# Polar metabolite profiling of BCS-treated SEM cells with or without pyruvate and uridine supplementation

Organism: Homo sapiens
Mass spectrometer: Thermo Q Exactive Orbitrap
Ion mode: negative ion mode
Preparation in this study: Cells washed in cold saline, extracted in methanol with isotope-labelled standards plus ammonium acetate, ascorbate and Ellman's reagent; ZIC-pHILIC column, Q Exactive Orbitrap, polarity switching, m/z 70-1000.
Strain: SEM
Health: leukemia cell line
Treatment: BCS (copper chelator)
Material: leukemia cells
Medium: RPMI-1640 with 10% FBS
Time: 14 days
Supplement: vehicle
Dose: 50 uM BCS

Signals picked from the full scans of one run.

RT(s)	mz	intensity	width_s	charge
525	368.088	2.6e5	7	-
525	223.028	1.7e5	30	-
525	143.071	1.4e5	32	-
525	122.991	1.4e5	54	-
525	375.078	1.1e5	10	-
525	320.965	9.7e4	14	1
525	149.009	9.6e4	26	-
525	157.050	9.5e4	30	-
525	317.049	8.9e4	11	-
525	138.002	8.5e4	27	-
525	413.057	7.5e4	11	-
525	379.049	7.1e4	10	-
526	357.067	7.3e5	12	1
526	380.065	2.8e5	12	-
526	269.014	1.5e5	11	-
527	212.002	6.8e5	13	1
527	154.062	6.3e5	12	-
527	136.040	1.8e5	30	-
527	122.025	1.7e5	41	-
527	419.067	1.5e5	26	1
527	381.084	1.4e5	13	-
527	512.991	1.1e5	7	1
527	277.974	1.1e5	9	-
527	311.062	1.1e5	12	-
527	98.025	1.0e5	29	-
527	394.067	1.0e5	10	-
527	402.014	9.1e4	10	1
527	221.030	9.0e4	15	-
527	353.070	8.3e4	9	-
527	169.087	8.1e4	30	-
527	152.035	7.5e4	23	-
527	397.080	7.1e4	23	-
527	395.047	6.6e4	12	-
527	319.048	6.2e4	12	-
527	93.001	6.2e4	12	-
527	112.999	6.2e4	27	-
528	255.992	1.4e6	9	1
528	448.019	4.1e5	9	1
528	430.008	3.9e5	9	-
528	384.068	1.6e5	13	-
